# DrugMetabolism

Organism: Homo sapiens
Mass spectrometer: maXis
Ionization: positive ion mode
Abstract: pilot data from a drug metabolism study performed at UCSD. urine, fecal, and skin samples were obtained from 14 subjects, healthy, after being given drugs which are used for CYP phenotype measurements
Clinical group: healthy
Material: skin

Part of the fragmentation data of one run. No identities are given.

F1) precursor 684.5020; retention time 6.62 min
[(117.088,100) (108.082,99) (175.132,98) (137.104,65) (233.175,55) (99.076,39) (291.219,36) (101.091,30) (115.070,25) (204.153,20) (366.150,20) (234.177,19) (367.142,17) (133.083,16) (224.162,16) (159.139,16) (309.279,15) (166.123,15) (365.146,15) (87.039,14) (681.478,13) (681.562,12) (365.120,11) (157.119,11) (251.207,10) (292.216,10) (483.351,10) (193.137,10)]

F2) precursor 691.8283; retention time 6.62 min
[(117.088,100) (137.105,77) (108.083,60) (175.131,59) (166.128,50) (505.335,48) (233.174,37) (115.072,33) (215.150,33) (195.808,28) (195.149,27) (186.126,25) (224.173,24) (231.156,22) (138.107,21) (244.162,21) (81.025,20) (447.283,19) (157.125,19) (196.137,19) (689.495,19) (101.092,18) (273.188,18) (99.076,17) (390.259,17) (407.295,16) (206.139,15) (688.487,15)]

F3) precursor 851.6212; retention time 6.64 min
[(117.088,100) (233.175,93) (175.133,87) (262.193,76) (115.071,72) (204.153,67) (157.119,64) (101.093,47) (108.081,38) (137.106,36) (291.219,36) (99.077,34) (425.317,26) (349.256,25) (159.138,25) (195.147,23) (231.158,21) (483.361,20) (320.240,19) (283.268,19) (309.230,19) (350.264,19) (133.083,17) (426.313,17) (224.172,17) (292.219,16) (291.720,15) (407.298,15)]

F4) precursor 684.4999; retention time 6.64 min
[(137.104,100) (117.087,96) (233.176,82) (108.084,78) (175.131,73) (291.216,41) (115.070,36) (195.151,26) (204.153,26) (367.141,25) (166.128,24) (541.406,20) (365.137,19) (173.116,19) (157.126,18) (425.306,17) (87.038,17) (366.132,16) (262.193,13) (483.353,13) (349.262,13) (231.156,12) (261.148,12) (176.134,11) (99.073,11) (117.066,11) (215.163,11) (355.065,11)]

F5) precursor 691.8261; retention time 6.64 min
[(117.088,100) (166.126,82) (108.082,77) (233.174,66) (175.132,64) (215.150,49) (115.074,38) (87.041,33) (99.077,33) (137.100,33) (447.293,32) (689.488,26) (81.026,25) (621.426,23) (563.376,22) (195.150,19) (688.468,19) (291.218,19) (273.186,17) (157.121,16) (349.262,15) (622.421,15) (214.137,14) (176.790,14) (101.091,13) (389.247,13) (505.308,13) (679.471,13)]

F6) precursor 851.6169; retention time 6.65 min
[(175.131,100) (233.175,83) (117.087,79) (99.077,47) (291.215,45) (157.119,39) (137.105,35) (166.124,34) (159.136,30) (262.194,30) (204.152,30) (108.083,28) (115.070,27) (320.238,25) (349.763,17) (367.266,17) (349.258,16) (231.154,15) (425.311,13) (291.719,13) (300.225,11) (195.150,11) (173.119,11) (234.177,10) (176.137,10) (215.159,10) (378.784,10) (542.401,9)]

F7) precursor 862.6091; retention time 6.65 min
[(117.089,100) (244.169,92) (273.187,80) (859.080,74) (302.207,71) (175.132,67) (331.226,63) (115.074,61) (215.147,57) (679.473,51) (389.258,48) (563.378,46) (858.578,46) (99.077,43) (859.582,43) (737.499,42) (447.290,41) (853.578,40) (621.417,39) (186.123,38) (561.367,38) (233.174,37) (735.482,36) (157.123,35) (390.253,33) (505.334,32) (795.542,32) (677.446,31)]

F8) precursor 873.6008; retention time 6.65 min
[(873.598,100) (871.621,15) (871.120,8) (309.280,6) (870.622,6) (389.251,5) (447.295,5) (117.092,5) (186.121,5) (99.078,4) (291.217,4) (87.040,3) (869.618,3) (870.133,3) (794.547,3) (793.531,3) (331.233,3) (872.023,3) (360.749,3) (679.473,3) (175.134,3) (870.747,2) (273.190,2) (360.253,2) (870.552,2) (871.454,2) (133.080,2) (503.325,2)]

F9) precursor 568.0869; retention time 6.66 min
[(117.088,100) (175.130,80) (137.106,48) (327.334,43) (108.083,43) (485.382,30) (115.073,24) (299.309,23) (193.772,22) (233.171,21) (367.269,20) (566.566,20) (87.040,18) (261.135,17) (565.488,13) (101.089,13) (551.516,13) (204.164,12) (425.305,12) (79.059,12) (565.355,12) (133.078,11) (228.818,11) (247.236,11) (225.021,11) (310.301,11) (83.078,10) (237.222,10)]

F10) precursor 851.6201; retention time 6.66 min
[(233.174,100) (175.132,86) (117.088,81) (291.219,51) (204.152,42) (108.083,37) (157.120,34) (262.195,31) (166.127,29) (137.105,29) (101.092,24) (99.076,21) (115.071,20) (367.266,16) (407.299,14) (320.232,14) (425.315,14) (215.165,13) (173.114,13) (349.254,12) (195.146,12) (87.041,11) (483.355,11) (231.162,10) (465.345,10) (234.179,9) (159.139,9) (657.477,9)]

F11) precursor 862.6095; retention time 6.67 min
[(175.133,100) (117.087,90) (244.167,85) (233.175,81) (273.183,71) (115.074,69) (302.209,67) (505.335,67) (215.143,66) (186.123,65) (859.075,61) (858.570,60) (157.120,56) (563.373,53) (387.238,51) (621.414,50) (795.544,48) (679.461,47) (859.580,44) (243.158,44) (185.113,42) (272.178,42) (680.460,41) (389.254,40) (331.233,39) (99.077,39) (157.101,39) (447.303,36)]

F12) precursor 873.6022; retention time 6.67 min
[(873.602,100) (871.625,9) (871.137,8) (679.458,4) (309.279,4) (870.118,4) (621.420,4) (870.624,4) (186.124,4) (233.179,3) (157.121,3) (447.297,3) (99.076,3) (563.383,3) (795.540,3) (737.499,2) (871.685,2) (302.211,2) (503.304,2) (425.311,2) (738.509,2) (292.233,2) (869.632,2) (214.142,2) (175.133,2) (331.206,2) (505.336,2) (244.164,2)]

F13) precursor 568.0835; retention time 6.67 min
[(175.133,100) (117.085,77) (137.105,75) (108.083,70) (166.126,50) (291.220,43) (485.388,41) (99.078,34) (115.073,29) (233.176,26) (367.269,25) (157.118,25) (349.254,21) (565.491,18) (101.093,17) (174.071,15) (176.127,15) (79.061,15) (173.115,15) (133.087,14) (282.282,14) (313.275,14) (565.568,14) (565.448,13) (176.103,13) (234.175,11) (203.093,11) (97.061,11)]

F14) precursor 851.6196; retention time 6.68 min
[(175.132,100) (233.173,97) (117.087,59) (291.216,54) (262.197,50) (204.154,47) (115.072,41) (137.106,39) (99.076,37) (166.125,35) (157.122,30) (101.092,30) (108.083,30) (87.039,21) (349.258,19) (291.718,18) (320.236,18) (195.147,17) (159.138,16) (231.159,12) (599.437,12) (309.227,12) (657.483,11) (234.179,10) (289.200,10) (483.355,10) (224.167,10) (407.301,9)]

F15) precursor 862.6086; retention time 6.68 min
[(175.132,100) (117.087,95) (273.186,83) (186.123,79) (858.580,69) (215.145,68) (859.080,67) (389.252,64) (302.209,63) (244.164,55) (505.338,54) (447.296,52) (99.077,50) (157.121,50) (621.421,50) (243.156,48) (679.459,48) (563.381,47) (737.500,47) (331.226,47) (115.073,47) (859.582,45) (101.093,44) (302.710,43) (272.177,39) (185.117,38) (87.039,37) (157.100,36)]

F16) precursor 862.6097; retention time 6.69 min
[(244.166,100) (273.187,83) (117.088,81) (186.123,77) (302.207,72) (215.145,67) (859.078,66) (175.131,59) (331.228,55) (233.174,55) (858.577,46) (115.072,42) (679.466,39) (389.257,38) (157.119,38) (621.420,37) (505.337,36) (99.077,35) (563.381,33) (859.578,33) (360.250,31) (159.137,30) (302.710,30) (235.162,28) (447.294,28) (185.115,27) (737.502,26) (243.158,25)]

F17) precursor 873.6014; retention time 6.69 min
[(873.600,100) (871.625,10) (871.124,9) (505.328,3) (737.505,2) (389.253,2) (87.040,2) (175.129,2) (233.178,2) (679.465,2) (215.141,2) (563.372,2) (795.541,2) (621.420,2) (870.113,2) (186.127,2) (870.630,1) (853.581,1) (117.089,1) (302.208,1) (506.332,1) (157.100,1) (447.297,1) (331.221,1) (115.073,1) (244.164,1) (863.110,1) (331.250,1)]

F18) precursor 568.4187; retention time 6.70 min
[(108.082,100) (175.133,64) (117.089,46) (233.174,29) (87.040,27) (157.119,27) (485.384,25) (137.105,24) (99.078,22) (101.094,17) (310.309,15) (115.072,15) (118.092,13) (299.310,13) (167.127,11) (367.270,10) (486.388,10) (425.312,10) (204.152,10) (349.258,10) (166.122,9) (395.371,8) (158.126,8) (234.178,8) (233.138,7) (282.280,7) (291.222,7) (159.138,6)]

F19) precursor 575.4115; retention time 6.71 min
[(137.105,100) (108.084,88) (175.130,78) (117.087,69) (81.027,59) (233.176,51) (166.126,50) (115.072,49) (575.413,46) (195.149,43) (87.040,43) (447.299,41) (215.146,38) (195.802,36) (101.093,32) (157.121,32) (99.077,30) (505.338,29) (389.256,22) (273.189,19) (157.101,18) (573.403,17) (235.157,17) (563.377,17) (412.371,16) (309.228,15) (291.220,15) (185.113,14)]

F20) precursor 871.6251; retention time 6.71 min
[(871.627,100) (621.414,31) (795.540,25) (447.291,24) (331.230,23) (302.210,21) (563.377,21) (186.125,20) (870.116,17) (273.185,16) (157.117,16) (869.654,15) (101.093,15) (175.133,14) (389.252,14) (233.175,13) (117.087,13) (679.471,13) (99.078,13) (853.576,12) (737.503,12) (206.136,11) (505.334,11) (390.272,10) (738.506,10) (622.426,9) (87.040,9) (244.164,9)]

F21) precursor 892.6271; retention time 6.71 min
[(889.659,100) (890.659,93) (302.207,66) (244.167,64) (215.144,62) (117.087,61) (679.465,54) (273.181,49) (563.377,48) (447.306,46) (331.225,40) (621.422,40) (302.712,39) (389.265,39) (233.176,36) (186.122,35) (157.100,35) (175.132,31) (505.336,29) (622.421,28) (737.504,28) (795.537,28) (796.556,26) (206.141,25) (99.077,25) (863.110,25) (418.299,23) (476.844,23)]

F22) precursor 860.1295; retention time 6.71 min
[(186.123,100) (858.579,96) (244.165,93) (273.186,88) (117.088,76) (302.207,74) (621.420,70) (175.132,66) (447.294,64) (679.461,57) (233.174,56) (505.335,55) (215.144,54) (99.077,49) (563.379,49) (331.229,48) (737.506,47) (389.254,41) (115.072,33) (795.545,33) (157.122,32) (157.102,32) (101.092,30) (360.249,29) (291.218,26) (622.423,24) (360.752,24) (206.140,23)]

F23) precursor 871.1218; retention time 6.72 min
[(871.125,100) (563.380,24) (505.338,15) (737.503,14) (186.123,13) (795.541,13) (244.166,12) (853.597,12) (447.293,10) (175.131,10) (621.414,10) (215.146,9) (622.441,9) (302.209,9) (868.648,9) (389.256,8) (869.144,8) (738.510,7) (506.333,7) (679.449,7) (863.615,6) (117.087,6) (503.313,6) (564.380,6) (796.552,6) (868.702,5) (233.173,5) (852.567,5)]

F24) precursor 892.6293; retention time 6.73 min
[(889.652,100) (186.123,73) (215.145,71) (273.187,68) (331.232,56) (563.380,52) (505.335,52) (233.173,51) (302.206,48) (679.458,46) (244.169,42) (175.133,42) (890.663,41) (621.422,38) (157.119,36) (795.559,35) (302.708,31) (737.493,31) (853.579,28) (206.137,27) (291.218,27) (360.246,27) (447.301,27) (99.077,26) (117.087,25) (159.136,25) (418.292,24) (389.265,24)]

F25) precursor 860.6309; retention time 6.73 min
[(186.123,100) (273.187,99) (117.088,88) (244.166,76) (621.418,76) (859.080,74) (302.209,73) (215.146,72) (175.131,67) (505.337,63) (679.461,61) (858.578,60) (563.377,57) (233.174,57) (389.257,54) (447.297,53) (331.227,52) (737.499,49) (853.584,44) (157.101,42) (115.073,42) (795.547,41) (101.092,41) (99.077,37) (157.122,37) (291.216,28) (159.136,27) (360.249,26)]

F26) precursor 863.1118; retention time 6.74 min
[(244.166,100) (186.123,94) (273.188,92) (215.144,81) (117.088,71) (302.207,66) (175.132,60) (447.295,53) (233.175,50) (331.229,49) (505.337,48) (737.505,47) (621.417,46) (679.465,44) (99.076,40) (389.256,40) (360.250,39) (115.072,36) (101.093,35) (563.375,34) (795.546,33) (157.120,32) (157.100,27) (859.080,25) (206.139,23) (853.582,22) (859.583,21) (291.218,19)]

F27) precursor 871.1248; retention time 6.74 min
[(871.129,100) (505.336,29) (563.374,27) (621.409,25) (679.455,21) (186.121,21) (447.287,19) (175.133,18) (273.188,14) (389.255,14) (99.075,13) (737.495,12) (853.586,11) (389.290,11) (476.346,11) (101.093,10) (233.175,10) (564.374,10) (244.164,9) (360.747,9) (795.541,9) (869.161,9) (215.151,9) (862.611,9) (157.099,9) (869.128,9) (738.497,8) (623.435,7)]

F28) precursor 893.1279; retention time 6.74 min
[(889.662,100) (175.132,85) (273.187,70) (186.123,67) (302.211,66) (215.146,64) (447.300,61) (233.177,60) (389.269,55) (563.373,55) (621.417,54) (244.164,52) (679.465,48) (115.072,46) (117.090,44) (505.340,43) (795.541,43) (331.229,36) (890.673,35) (331.732,34) (564.386,30) (291.217,30) (157.113,29) (677.440,27) (737.505,25) (476.347,25) (853.576,23) (101.094,22)]

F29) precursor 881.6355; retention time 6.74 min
[(233.177,100) (175.134,91) (117.087,70) (291.218,56) (137.104,54) (320.242,48) (204.157,47) (879.580,40) (108.085,38) (262.196,37) (880.080,37) (101.092,32) (349.258,32) (425.318,23) (541.398,23) (407.302,22) (378.284,19) (350.262,18) (159.133,17) (309.278,16) (367.275,16) (205.156,15) (465.334,15) (166.126,15) (173.109,15) (157.117,15) (258.175,15) (387.293,15)]

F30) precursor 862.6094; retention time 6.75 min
[(244.166,100) (273.187,88) (215.144,74) (175.131,74) (117.088,73) (302.208,73) (186.123,71) (331.230,52) (233.174,49) (157.120,40) (563.378,40) (389.259,38) (679.460,38) (505.339,37) (447.297,37) (737.503,35) (99.077,34) (621.420,34) (101.092,32) (859.077,28) (853.583,27) (115.072,26) (360.249,26) (302.709,25) (157.101,24) (235.160,24) (795.543,24) (858.580,22)]

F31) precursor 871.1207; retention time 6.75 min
[(871.124,100) (737.498,27) (621.414,26) (175.132,25) (563.377,25) (302.213,21) (505.343,19) (186.124,18) (215.142,18) (679.463,18) (227.202,14) (99.078,13) (680.460,13) (853.590,13) (273.187,13) (177.118,12) (389.272,12) (244.167,11) (795.548,11) (117.085,11) (331.242,11) (115.072,11) (233.172,11) (447.295,10) (101.092,9) (157.121,9) (862.610,9) (868.662,9)]

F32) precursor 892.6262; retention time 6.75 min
[(175.131,100) (117.088,96) (889.648,96) (215.143,85) (331.227,84) (621.417,82) (186.125,77) (273.189,76) (447.296,71) (505.333,60) (302.209,60) (862.612,54) (795.541,53) (890.661,50) (679.456,49) (233.174,43) (853.586,38) (737.490,37) (563.374,36) (157.100,35) (244.171,35) (863.108,32) (561.357,32) (389.270,30) (87.040,29) (622.416,28) (418.295,27) (291.216,26)]

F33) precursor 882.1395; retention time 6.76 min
[(175.131,100) (233.175,93) (291.216,69) (117.088,62) (880.595,54) (137.103,42) (101.094,42) (204.150,40) (157.120,40) (195.145,35) (262.197,35) (115.073,34) (108.082,33) (99.074,30) (387.300,29) (87.039,27) (166.125,25) (879.574,25) (880.083,23) (118.090,23) (599.447,23) (300.231,22) (880.283,21) (176.136,18) (309.222,18) (407.309,18) (878.637,18) (378.276,18)]

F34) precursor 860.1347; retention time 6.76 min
[(273.187,100) (215.145,93) (679.461,83) (244.166,82) (621.420,78) (175.132,73) (186.123,70) (117.088,69) (233.174,63) (505.336,61) (737.501,59) (302.208,58) (563.377,57) (447.295,54) (389.257,52) (101.093,46) (795.549,42) (858.579,40) (331.223,39) (157.121,38) (99.077,34) (853.584,34) (738.505,31) (157.102,29) (291.216,23) (302.709,22) (506.339,22) (81.027,22)]

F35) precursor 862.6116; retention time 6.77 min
[(273.187,100) (215.144,97) (244.166,96) (186.123,90) (175.131,69) (117.089,63) (302.209,59) (679.459,48) (505.334,44) (389.255,44) (331.231,42) (447.293,42) (621.421,41) (563.377,40) (795.543,39) (233.176,37) (99.077,36) (101.093,35) (360.251,35) (737.501,33) (157.119,31) (157.103,26) (853.583,26) (302.711,24) (235.160,20) (115.072,19) (858.578,19) (291.219,19)]

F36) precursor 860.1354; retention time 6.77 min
[(215.144,100) (244.165,95) (273.186,92) (186.123,79) (175.132,77) (117.087,74) (737.501,62) (447.293,62) (563.375,61) (621.417,60) (679.456,56) (505.333,51) (331.228,50) (302.205,49) (389.253,42) (157.120,40) (233.173,39) (795.545,37) (858.578,35) (853.584,35) (99.077,34) (360.247,33) (115.073,33) (622.419,29) (157.102,27) (101.092,27) (291.215,27) (81.026,24)]

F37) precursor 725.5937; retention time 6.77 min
[(725.589,100) (723.573,30) (723.477,24) (663.455,7) (309.281,6) (722.561,5) (664.447,5) (117.089,5) (307.266,4) (233.179,4) (551.333,4) (103.073,3) (685.433,3) (175.126,2) (665.466,2) (108.081,2) (157.127,2) (87.041,2) (412.371,2) (251.185,2) (204.156,2) (279.126,2) (141.166,2) (721.571,2) (230.160,2) (237.098,2) (721.777,2) (161.130,2)]

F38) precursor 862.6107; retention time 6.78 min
[(244.166,100) (186.123,97) (215.145,93) (273.187,93) (302.208,91) (175.131,74) (117.088,63) (331.228,62) (447.296,61) (233.175,59) (101.092,46) (679.460,44) (621.417,40) (563.381,38) (157.119,35) (505.335,35) (157.103,34) (360.249,33) (737.502,33) (389.257,33) (99.077,31) (795.541,31) (680.459,28) (206.139,27) (302.710,26) (81.026,25) (291.218,23) (853.585,23)]

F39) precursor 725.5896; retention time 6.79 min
[(725.589,100) (723.579,32) (723.478,15) (663.461,8) (664.460,6) (608.392,5) (175.132,5) (117.087,4) (309.275,4) (283.261,3) (722.556,3) (607.395,3) (307.258,3) (721.558,2) (722.468,2) (115.071,2) (99.078,2) (685.427,2) (311.280,2) (173.112,2) (496.262,2) (621.417,2) (166.119,2) (267.177,2) (443.337,2) (308.265,2) (233.176,2) (346.876,2)]

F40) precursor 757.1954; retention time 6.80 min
[(117.088,100) (621.419,79) (438.282,75) (753.501,72) (525.355,71) (186.123,71) (175.131,69) (467.315,69) (157.121,64) (409.270,60) (267.178,58) (447.291,57) (505.330,52) (496.837,46) (497.329,39) (380.247,38) (754.490,38) (99.076,36) (273.194,36) (679.458,34) (247.830,32) (563.376,32) (737.515,31) (753.605,31) (411.362,31) (215.141,30) (273.695,28) (305.873,28)]

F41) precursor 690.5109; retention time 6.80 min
[(137.103,100) (117.088,83) (108.083,74) (166.126,72) (233.175,69) (291.216,63) (175.131,62) (186.121,55) (389.255,54) (157.120,48) (244.166,47) (195.802,36) (115.072,35) (505.338,34) (206.141,33) (195.146,32) (101.092,31) (273.188,30) (621.414,30) (679.466,28) (235.160,27) (87.038,27) (173.115,26) (687.470,24) (447.299,23) (99.079,23) (224.168,23) (429.278,22)]

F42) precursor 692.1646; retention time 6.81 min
[(117.087,100) (166.127,64) (175.132,61) (233.175,54) (108.083,45) (137.104,38) (505.333,29) (227.200,26) (195.147,26) (215.154,25) (87.039,24) (195.802,20) (115.074,19) (196.141,18) (186.120,17) (389.250,17) (101.092,16) (679.460,16) (621.407,16) (99.076,14) (157.122,14) (206.141,13) (291.218,13) (273.188,13) (81.027,11) (244.166,11) (563.384,11) (157.104,11)]

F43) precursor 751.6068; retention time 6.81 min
[(751.603,100) (117.089,88) (175.131,77) (108.082,60) (166.126,57) (233.176,52) (137.105,43) (215.147,41) (99.076,30) (115.073,28) (157.122,28) (195.148,27) (244.167,25) (186.123,24) (389.252,23) (679.462,22) (101.093,20) (87.041,19) (737.505,18) (247.830,17) (273.188,17) (563.376,17) (81.027,16) (227.200,15) (505.337,15) (291.216,14) (447.290,13) (195.803,13)]

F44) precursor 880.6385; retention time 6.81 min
[(233.173,100) (117.088,67) (175.132,63) (166.127,42) (291.219,41) (115.073,38) (157.119,32) (137.103,24) (262.200,20) (87.040,17) (101.093,17) (108.083,15) (407.309,15) (204.152,13) (425.307,13) (195.145,12) (599.432,12) (600.455,11) (224.172,11) (349.254,11) (320.733,11) (774.585,11) (186.124,10) (273.196,10) (407.801,10) (876.615,10) (541.405,10) (349.753,9)]

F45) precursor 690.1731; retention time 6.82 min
[(233.173,100) (117.088,98) (175.132,94) (137.104,80) (108.082,76) (166.126,64) (195.801,58) (186.123,57) (115.072,45) (227.200,43) (215.149,39) (291.221,39) (195.150,35) (273.194,35) (563.380,34) (687.477,34) (244.166,33) (679.454,33) (157.118,30) (505.338,29) (224.168,29) (99.076,28) (87.040,25) (447.297,22) (389.252,19) (621.416,19) (173.149,19) (506.335,19)]

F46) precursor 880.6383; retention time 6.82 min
[(233.173,100) (175.133,82) (117.088,65) (291.216,53) (166.126,36) (204.151,32) (115.073,27) (262.194,26) (320.232,20) (157.120,19) (195.147,19) (101.092,18) (108.083,17) (224.172,17) (349.755,17) (99.076,16) (137.102,14) (291.716,14) (349.258,14) (87.040,13) (215.163,12) (483.346,12) (407.301,10) (425.309,10) (227.203,10) (292.218,10) (118.095,9) (657.477,9)]

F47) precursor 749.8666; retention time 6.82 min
[(117.088,100) (175.131,100) (233.174,90) (108.084,63) (166.127,63) (157.121,57) (215.145,55) (99.076,54) (137.105,50) (186.124,45) (101.092,35) (195.800,33) (309.276,32) (115.073,31) (505.334,31) (291.217,31) (737.509,27) (235.164,26) (447.300,25) (429.283,23) (563.381,23) (195.147,22) (679.450,22) (196.135,22) (621.422,22) (273.184,21) (176.135,20) (283.254,19)]

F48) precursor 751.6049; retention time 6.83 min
[(751.602,100) (175.131,59) (117.088,59) (166.126,39) (108.083,38) (233.173,36) (195.148,34) (137.104,31) (186.123,29) (273.188,28) (215.149,27) (99.076,26) (115.072,26) (157.119,23) (101.092,22) (389.249,20) (505.332,20) (447.299,19) (244.166,18) (291.216,18) (195.803,17) (318.230,16) (621.422,16) (737.501,15) (563.380,15) (279.198,13) (87.039,12) (224.169,12)]

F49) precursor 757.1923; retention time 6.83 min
[(753.615,100) (186.122,99) (175.133,98) (438.289,94) (389.250,90) (409.267,82) (117.088,79) (505.338,77) (233.177,77) (754.503,74) (753.493,72) (554.361,68) (215.144,64) (380.247,56) (467.310,52) (496.834,52) (754.625,52) (447.293,51) (409.772,51) (563.379,51) (737.508,50) (244.163,49) (273.184,48) (115.074,46) (267.173,45) (679.464,45) (101.093,44) (305.872,44)]

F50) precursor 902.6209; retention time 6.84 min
[(902.621,100) (900.637,9) (900.596,7) (899.575,7) (900.153,6) (899.620,6) (175.135,6) (117.089,5) (301.202,5) (233.169,4) (899.669,4) (853.582,4) (816.422,4) (134.092,3) (302.053,3) (899.972,3) (115.076,3) (901.094,3) (899.721,3) (563.350,3) (563.380,3) (389.780,3) (661.708,3) (891.611,3) (677.450,3) (544.153,3) (900.250,2) (200.119,2)]

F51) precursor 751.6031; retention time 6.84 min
[(751.605,100) (175.131,56) (117.088,49) (233.175,42) (137.105,33) (108.083,32) (166.124,25) (273.187,19) (215.149,18) (563.380,16) (195.149,16) (389.251,16) (447.297,16) (157.121,15) (99.076,15) (186.123,15) (244.166,13) (224.170,13) (505.337,13) (291.213,13) (115.071,12) (235.160,11) (101.092,10) (253.846,9) (621.414,9) (679.467,8) (204.154,8) (81.027,8)]
